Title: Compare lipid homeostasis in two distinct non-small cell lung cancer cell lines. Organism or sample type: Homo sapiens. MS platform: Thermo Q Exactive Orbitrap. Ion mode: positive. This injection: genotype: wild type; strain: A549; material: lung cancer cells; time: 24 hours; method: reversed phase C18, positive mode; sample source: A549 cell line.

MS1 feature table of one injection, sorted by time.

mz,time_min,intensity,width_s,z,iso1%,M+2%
534.2948,7.09,4.7e5,5,1,29,-
502.3586,7.09,4.6e5,6,-,-,-
529.3981,7.09,4.3e5,6,1,34,-
302.3048,7.09,2.9e5,7,-,-,-
603.2983,7.09,2.6e5,6,1,36,-
351.1708,7.09,2.5e5,7,-,-,-
478.3279,7.09,2.3e5,5,1,41,-
522.3546,7.12,3.0e6,6,1,31,8
525.3645,7.12,1.1e6,6,1,30,10
544.3367,7.12,9.3e5,6,1,30,-
546.3554,7.12,8.0e5,6,1,18,9
311.1786,7.12,4.0e5,9,1,30,-
568.3370,7.12,2.7e5,6,1,28,-
426.3568,7.12,2.6e5,6,1,30,-
475.2966,7.16,1.4e6,6,1,32,6
570.4567,7.16,7.5e5,6,1,36,-
258.2788,7.16,6.7e5,9,1,17,-
381.2972,7.16,2.7e5,8,1,31,-
353.1295,7.17,5.4e5,5,1,23,-
349.2585,7.17,5.2e5,91,-,-,-
319.2836,7.17,3.6e5,5,1,17,-
497.2790,7.17,3.0e5,5,1,34,-
306.8513,7.17,2.5e5,139,-,-,-
454.2921,7.18,4.7e5,6,1,21,-
457.3021,7.18,3.4e5,5,1,20,-
376.3180,7.20,2.2e5,7,-,-,-
483.3180,7.21,5.8e5,6,1,22,11
325.2343,7.21,2.3e5,5,-,-,-
480.3079,7.22,1.4e6,6,1,27,9
502.2896,7.22,4.6e5,6,1,25,-
251.0465,7.22,1.2e6,6,1,13,-
336.3256,7.22,4.7e5,9,-,-,-
339.2887,7.22,4.3e5,6,1,25,-
504.3084,7.22,2.6e5,5,-,-,-
392.3129,7.24,9.7e5,8,1,24,-
365.2657,7.24,2.6e5,5,1,21,-
526.4308,7.25,8.0e5,6,1,34,6
352.2453,7.26,6.0e5,6,1,20,-
306.2399,7.26,2.8e5,6,1,19,-
389.3119,7.26,2.2e5,6,1,17,-
464.3577,7.28,8.2e5,5,1,24,-
529.3987,7.30,3.1e6,5,1,28,4
551.3806,7.30,9.8e5,5,1,27,4
297.2398,7.30,4.2e5,5,1,19,-
275.2577,7.30,4.0e5,5,1,18,-
626.3400,7.30,2.6e5,6,-,-,-
550.3499,7.31,5.4e5,6,1,30,9
525.3649,7.32,1.9e6,6,1,26,13
547.3462,7.32,5.6e5,7,1,25,13
602.2956,7.32,2.3e5,6,-,-,-
457.3283,7.33,3.4e5,6,1,30,-
417.3356,7.33,2.4e5,6,1,28,-
482.4047,7.34,8.5e5,6,1,27,5
352.3204,7.35,4.6e5,6,1,23,-
374.3023,7.35,2.5e5,8,1,30,-
510.3550,7.36,5.2e5,9,1,28,-
330.1963,7.37,2.4e5,86,-,-,-
487.3519,7.39,1.3e6,5,1,23,5
483.3180,7.40,5.9e5,7,1,21,15
509.3327,7.40,3.9e5,5,1,20,-
295.1945,7.40,3.7e5,5,1,20,-
502.2897,7.40,2.8e5,6,1,22,-
579.4332,7.42,2.2e6,5,1,36,7
269.0991,7.42,8.5e5,5,1,19,-
480.3081,7.42,7.6e5,7,1,28,13
465.2174,7.42,5.1e5,7,1,28,-
383.2139,7.43,2.6e6,6,1,19,3
377.1970,7.43,6.8e5,7,1,24,-
661.4362,7.43,4.6e5,5,1,43,-
341.2034,7.43,4.1e5,6,1,17,-
508.3030,7.43,3.4e5,6,1,26,-
313.2045,7.44,5.1e5,6,1,16,-
650.4389,7.44,4.1e5,10,1,40,-
250.0860,7.44,3.8e5,6,1,23,-
384.1929,7.44,3.7e5,4,1,26,-
379.2376,7.44,3.2e5,5,1,28,-
655.4188,7.44,2.8e5,5,1,35,-
573.4163,7.44,2.7e5,5,1,36,-
423.2069,7.44,2.6e5,7,1,26,33
232.0754,7.44,2.6e5,6,-,-,-
438.3785,7.45,6.0e5,6,1,30,8
459.2002,7.45,3.9e5,8,-,-,-
421.3519,7.45,2.8e5,6,1,26,-
307.2115,7.46,8.0e5,86,1,15,-
672.5252,7.47,2.4e5,6,1,41,-
321.2271,7.48,5.1e5,142,-,-,-
329.1935,7.48,1.5e6,91,-,-,-
572.3710,7.49,3.7e5,5,1,37,-
420.3316,7.51,4.2e5,5,1,23,-
480.3446,7.53,9.5e5,8,1,26,-
502.3265,7.53,2.6e5,10,1,26,-
510.3553,7.55,2.3e6,5,1,28,6
482.3604,7.55,1.2e6,5,1,27,-
532.3371,7.55,7.3e5,5,1,28,7
377.3257,7.55,3.2e5,5,1,24,-
628.4992,7.55,2.7e5,5,1,40,-
504.3423,7.56,3.6e5,5,1,25,-
485.3700,7.56,3.1e5,5,1,25,-
409.3785,7.59,3.3e5,5,1,24,-
438.2976,7.64,1.7e6,5,1,23,4
441.3077,7.64,6.3e5,5,1,19,-
460.2795,7.64,4.4e5,5,1,22,-
584.4729,7.65,3.3e5,5,1,43,-
327.2268,7.70,1.1e6,5,1,18,-
409.2302,7.70,2.8e5,5,1,23,-
579.4274,7.73,2.2e5,8,-,-,-
540.4466,7.74,4.0e5,6,1,28,-
536.3705,7.75,2.9e5,7,1,31,-
358.2769,7.75,6.9e5,9,1,27,-
371.1006,7.78,2.3e6,5,1,30,19
508.3758,7.78,5.4e5,6,1,33,8
559.1307,7.78,3.3e5,5,1,46,30
355.0694,7.79,1.7e6,5,1,26,17
554.1755,7.79,7.5e5,5,1,53,31
557.4129,7.79,2.5e5,6,2,63,-
546.3526,7.81,1.7e6,6,1,28,4
684.3955,7.84,4.9e5,22,1,40,-
428.3730,7.84,3.5e5,6,1,31,-
496.4203,7.84,3.9e5,6,1,30,-
535.3993,7.85,2.7e5,6,2,63,-
311.1636,7.86,2.8e5,9,-,-,-
305.2469,7.87,4.3e5,14,-,-,-
353.3409,7.87,4.1e5,7,1,25,-
464.3130,7.88,4.2e5,6,1,30,-
430.3885,7.90,1.5e6,7,1,28,5
335.2209,7.92,4.5e5,15,1,24,-
675.2598,7.93,2.4e6,6,1,35,10
695.3570,7.93,4.8e5,5,-,-,-
513.3865,7.93,2.8e5,5,2,53,-
741.2889,7.95,1.0e6,6,1,41,10
581.2411,7.95,6.7e5,6,1,35,-
656.8084,7.95,6.3e5,4,2,61,-
668.3461,7.95,5.3e5,5,1,31,16
682.3623,7.95,4.5e5,5,1,49,-
659.7877,7.95,3.6e5,5,1,20,-
357.2029,7.96,4.4e5,14,-,-,-
452.3936,7.96,3.0e5,6,1,26,-
757.2860,7.96,2.2e5,5,-,-,-
686.5392,7.96,2.9e5,7,1,53,-
311.2937,7.97,2.7e5,7,-,-,-
427.3884,7.98,5.3e5,6,1,34,-
491.3732,7.98,3.1e5,6,2,41,-
964.7132,7.98,2.5e5,6,1,57,-
278.2448,7.99,2.1e6,5,1,14,-
449.3707,7.99,3.9e5,6,1,35,-
270.2785,8.00,4.3e5,5,1,15,-
207.0319,8.02,6.3e5,5,-,-,-
628.3550,8.03,1.2e6,6,1,33,7
604.3105,8.03,1.1e6,6,1,30,32
529.3862,8.03,5.5e5,6,1,27,21
666.3011,8.03,5.3e5,6,1,36,-
537.4134,8.03,3.8e5,5,1,49,-
631.3296,8.03,3.8e5,6,1,34,-
535.4070,8.03,3.1e5,5,-,-,-
506.3591,8.03,3.0e5,6,1,30,-
568.3340,8.03,2.8e5,6,-,-,-
539.4208,8.03,2.7e5,6,1,38,-
644.3192,8.03,2.4e5,5,-,-,-
562.3257,8.04,6.2e5,5,1,30,-
642.5140,8.04,3.3e5,6,1,36,-
469.3607,8.04,2.5e5,6,2,37,-
920.6873,8.05,3.4e5,6,1,54,-
447.3798,8.05,2.4e5,7,1,25,-
336.3254,8.08,4.9e5,6,1,24,-
376.3178,8.09,9.5e5,8,1,23,-
354.3358,8.09,5.9e5,9,1,25,-
482.3237,8.12,1.8e6,5,1,25,11
745.4571,8.12,9.4e5,6,1,52,-
504.3054,8.12,5.8e5,6,1,25,12
876.6616,8.12,4.3e5,6,1,55,15
526.2874,8.12,2.5e5,6,1,28,-
487.3399,8.12,2.4e5,6,1,30,24
485.3337,8.13,6.8e5,5,1,24,-
598.4877,8.15,3.3e5,6,1,34,-
393.2970,8.19,3.6e5,7,1,22,-
832.6356,8.20,6.0e5,6,1,46,13
518.3684,8.21,2.7e5,5,1,27,-
313.2732,8.22,1.9e6,5,1,20,2
369.2396,8.22,2.6e5,5,1,25,-
550.3864,8.22,9.1e5,6,1,35,11
331.2837,8.22,8.7e5,5,1,23,-
572.3682,8.22,2.9e5,6,1,32,-
436.3546,8.23,2.8e5,6,1,34,-
554.4621,8.24,3.9e5,5,1,31,-
697.6449,8.25,7.4e5,6,1,46,12
747.4726,8.27,2.7e5,7,1,59,19
282.2787,8.28,8.1e5,6,1,18,-
788.6091,8.28,8.0e5,6,1,42,12
776.6622,8.28,3.8e5,7,1,49,13
304.2606,8.28,3.4e5,5,1,19,-
717.6136,8.29,3.0e6,7,1,47,15
739.5955,8.29,9.2e5,7,1,52,14
386.3251,8.29,2.6e5,5,-,-,-
355.2836,8.32,2.8e5,11,1,22,-
233.1169,8.32,2.6e5,13,1,17,-
538.3863,8.34,3.0e5,7,1,31,-
286.3100,8.34,3.2e5,10,1,21,-
744.5828,8.35,1.0e6,6,-,-,-
510.4360,8.36,4.1e5,6,1,36,-
745.5862,8.37,4.1e5,6,1,27,-
346.3325,8.43,5.5e5,5,1,21,-
369.2344,8.43,5.3e5,7,-,-,-
341.2356,8.43,3.8e5,7,1,24,-
439.3175,8.43,3.1e5,5,-,-,-
345.2159,8.43,3.1e5,6,1,22,-
399.3252,8.43,2.4e5,7,-,-,-
465.4409,8.43,2.4e5,5,1,29,-
509.2425,8.43,2.3e5,8,-,-,-
677.4717,8.43,2.3e5,4,1,58,27
681.4947,8.43,2.2e5,7,2,90,-
411.2450,8.44,3.4e6,7,1,22,3
635.4953,8.44,3.1e6,5,1,41,8
700.5561,8.44,1.1e6,6,1,39,12
364.3432,8.44,8.0e5,6,1,24,-
405.2280,8.44,6.8e5,7,1,20,-
493.2480,8.44,6.3e5,8,1,25,-
717.4986,8.44,5.6e5,5,1,43,11
323.2250,8.44,5.1e5,4,1,20,-
207.0321,8.44,4.9e5,4,-,-,-
629.4785,8.44,3.5e5,5,1,46,-
385.3190,8.44,3.0e5,5,-,-,-
711.4812,8.44,3.0e5,5,1,45,-
303.2163,8.44,2.8e5,11,-,-,-
387.2013,8.44,2.8e5,7,1,18,33
369.3507,8.46,1.6e6,5,1,28,-
511.2821,8.46,7.6e5,6,1,32,-
379.2812,8.46,6.0e5,6,1,22,-
343.2091,8.46,2.9e5,83,-,-,-
451.2378,8.46,2.6e5,7,-,-,-
530.3573,8.47,3.4e5,6,1,32,-
466.4096,8.47,3.2e5,6,1,35,-
659.4806,8.47,2.8e5,6,2,76,-
508.3755,8.47,7.4e5,7,1,32,-
487.2312,8.47,3.3e5,8,-,-,-
407.3127,8.47,2.7e5,8,1,24,-
385.3782,8.50,1.3e6,8,1,27,4
529.1773,8.50,5.5e5,5,1,19,-
534.1326,8.50,3.1e5,5,1,19,-
407.3605,8.50,2.6e5,7,1,26,-
538.3863,8.52,8.3e5,6,1,31,7
637.4678,8.52,3.9e5,6,2,63,-
560.3683,8.52,2.9e5,6,1,34,-
656.5304,8.54,1.2e6,6,1,38,8
510.3916,8.55,5.5e5,6,-,-,-
615.4549,8.57,3.7e5,6,2,66,-
466.3288,8.61,1.4e6,6,1,26,4
469.3385,8.61,4.7e5,6,1,22,22
488.3105,8.61,4.4e5,6,1,23,-
628.1943,8.63,1.7e6,5,1,54,37
371.1005,8.63,6.2e5,5,1,29,17
355.0694,8.63,4.9e5,5,1,27,17
365.2218,8.63,2.7e5,5,1,31,-
445.1197,8.63,2.3e5,6,1,36,21
612.5039,8.64,1.3e6,6,1,33,7
593.4412,8.64,4.3e5,7,2,68,-
265.2521,8.68,2.2e6,6,1,19,-
247.2417,8.68,7.0e5,6,1,17,-
381.2762,8.68,3.3e5,5,1,25,-
265.1430,8.70,1.0e6,14,1,17,-
419.2361,8.70,7.0e5,6,1,36,-
571.4281,8.70,5.6e5,6,2,74,-
441.2188,8.70,5.4e5,5,1,31,-
228.1954,8.73,2.9e6,6,1,14,-
568.4774,8.73,1.2e6,6,1,34,9
445.3740,8.73,1.2e6,6,1,26,-
362.3025,8.73,1.1e6,5,1,20,-
250.1773,8.73,1.0e6,6,1,14,-
406.2920,8.73,7.9e5,5,1,21,-
266.1721,8.73,7.7e5,6,1,14,-
424.2816,8.73,7.5e5,6,1,25,-
211.1690,8.73,3.0e5,6,-,-,-
221.1747,8.73,2.5e5,6,-,-,-
270.2422,8.75,5.1e5,5,-,-,-
549.4149,8.76,5.1e5,7,2,62,-
207.0321,8.76,5.0e5,7,-,-,-
700.6059,8.76,3.8e5,13,-,-,-
654.3311,8.76,3.1e5,5,1,46,-
637.3041,8.76,2.9e5,6,1,36,-
401.2079,8.81,6.8e5,12,1,28,9
467.2374,8.81,3.9e5,12,1,27,16
247.1325,8.82,2.4e6,7,1,18,-
699.6026,8.82,7.5e5,13,-,-,-
747.4799,8.82,4.8e5,6,1,53,17
1036.7717,8.83,3.1e5,6,1,54,23
527.4020,8.84,5.8e5,6,2,62,-
524.4515,8.84,9.9e5,5,1,32,7
992.7459,8.90,4.1e5,6,1,59,22
426.3059,8.90,2.5e5,109,-,-,-
339.2866,8.91,3.0e5,6,1,22,-
505.3890,8.91,6.1e5,6,2,50,-
337.2708,8.91,2.3e5,5,1,24,-
948.7192,8.97,6.9e5,7,1,56,16
480.4253,8.97,5.9e5,6,1,31,-
483.3759,8.97,4.6e5,7,2,58,-
395.3877,8.97,4.6e5,7,1,31,-
408.3077,8.99,2.7e6,6,1,24,3
228.1954,8.99,2.5e6,6,1,14,-
362.3024,8.99,1.2e6,5,1,22,-
250.1773,8.99,1.2e6,6,1,14,-
445.3741,8.99,1.1e6,6,1,25,-
244.1903,8.99,9.0e5,6,1,13,-
552.4016,8.99,9.0e5,6,1,31,-
266.1722,8.99,7.9e5,6,1,14,-
221.1748,8.99,3.7e5,6,-,-,-
236.1618,8.99,2.9e5,4,-,-,-
574.3838,8.99,2.7e5,6,1,31,-
379.2374,8.99,2.3e5,5,-,-,-
270.2422,8.99,2.2e5,6,-,-,-
424.2816,9.00,5.9e5,6,1,26,-
211.1690,9.00,2.8e5,5,-,-,-
334.3076,9.00,2.6e5,5,-,-,-
306.2760,9.02,1.0e6,6,1,21,-
625.5870,9.02,3.2e5,6,1,55,-
657.2341,9.02,3.0e5,6,-,-,-
369.3830,9.05,2.5e6,21,1,27,4
740.6974,9.05,1.8e6,7,1,46,14
663.6392,9.05,5.1e5,6,1,44,-
461.3621,9.05,3.8e5,6,2,44,-
739.7026,9.05,2.6e5,6,-,-,-
739.5725,9.06,1.2e6,6,1,50,18
904.6920,9.06,1.2e6,7,1,47,17
754.7386,9.06,3.4e5,7,1,52,-
746.6771,9.06,3.1e5,6,1,59,-
384.3258,9.06,2.7e5,4,-,-,-
665.5952,9.08,3.2e6,6,1,48,10
774.7068,9.08,1.4e6,8,1,56,16
759.6709,9.08,1.3e6,8,-,-,-
207.0320,9.08,7.2e5,21,-,-,-
745.6558,9.08,2.9e5,5,-,-,-
732.6595,9.08,2.5e5,5,1,43,-
431.2613,9.09,7.3e5,96,-,-,-
600.5195,9.09,6.2e5,370,-,-,-
413.3016,9.09,2.6e5,7,-,-,-
355.2984,9.09,2.3e5,7,-,-,-
419.3720,9.10,4.0e5,5,1,24,-
567.2481,9.10,3.1e5,4,-,-,-
860.6659,9.12,1.6e6,7,1,52,14
399.3459,9.12,2.6e5,9,1,30,-
481.2555,9.13,3.3e6,7,1,34,5
377.2678,9.13,2.1e6,9,1,23,-
399.2496,9.13,1.8e6,9,1,27,-
459.2735,9.13,1.2e6,7,1,30,-
476.3001,9.13,1.2e6,7,1,32,6
441.2629,9.13,1.1e6,7,1,36,8
497.2296,9.13,4.4e5,6,1,33,-
421.3279,9.15,4.8e5,7,1,30,31
679.6340,9.16,9.5e5,7,1,46,-
401.3404,9.16,5.6e5,6,1,31,-
283.2625,9.18,1.0e6,9,-,-,-
397.2707,9.19,9.0e5,7,1,22,-
267.2677,9.19,7.4e5,6,1,20,-
721.5842,9.19,5.7e5,6,1,52,-
367.3351,9.19,5.2e5,6,1,38,-
376.3412,9.19,4.5e5,6,-,-,-
285.2781,9.19,3.8e5,6,1,17,-
385.3455,9.19,3.3e5,8,1,30,-
463.2997,9.19,3.1e5,7,1,27,-
403.2788,9.19,3.0e5,6,1,33,-
681.5936,9.19,2.6e5,5,1,52,-
339.3251,9.20,2.3e6,7,1,21,-
310.3098,9.20,2.2e6,5,1,20,-
816.6399,9.20,2.1e6,6,1,47,14
758.6512,9.20,2.7e5,6,-,-,-
332.2917,9.22,1.0e6,5,1,19,-
704.5307,9.28,3.0e5,6,1,51,-
772.6140,9.29,2.3e6,6,1,45,13
423.2950,9.32,3.1e5,99,1,29,-
728.5875,9.38,3.0e6,6,1,42,9
702.2128,9.38,1.6e6,5,1,59,45
578.1376,9.38,4.6e5,5,1,23,-
644.1668,9.38,2.5e5,4,-,-,-
1252.7025,9.42,3.5e5,6,1,67,25
357.2732,9.42,2.7e5,6,1,22,-
844.5169,9.43,3.8e5,5,1,46,45
536.4067,9.43,3.0e5,7,1,33,-
730.5458,9.43,2.5e5,6,1,53,-
423.3226,9.45,3.0e6,6,1,27,4
379.2814,9.46,4.0e5,6,1,25,-
684.5617,9.48,2.9e6,6,1,42,10
213.1847,9.48,2.6e5,6,-,-,-
538.4227,9.49,5.6e5,7,1,31,-
445.2769,9.51,4.7e5,99,1,29,-
516.3419,9.51,4.1e5,6,1,27,-
538.3240,9.51,2.2e5,5,1,27,-
494.3600,9.52,1.6e6,6,1,29,-
360.3235,9.52,7.5e5,6,1,22,-
336.3256,9.52,6.5e5,6,1,24,-
358.3077,9.52,6.3e5,5,-,-,-
367.1095,9.52,3.2e5,244,-,-,-
640.5352,9.57,3.3e6,6,1,36,8
709.6809,9.57,8.4e5,6,1,49,11
441.3336,9.59,4.7e5,6,1,32,-
383.3301,9.59,2.6e5,10,-,-,-
729.6496,9.60,3.1e6,7,1,49,16
751.6317,9.60,6.2e5,7,1,49,16
788.6988,9.60,3.4e5,7,1,57,-
429.2393,9.63,1.2e6,5,1,23,-
803.5425,9.63,1.2e6,3,1,46,14
495.2686,9.63,7.6e5,6,1,27,9
601.5224,9.63,3.3e5,222,1,27,-
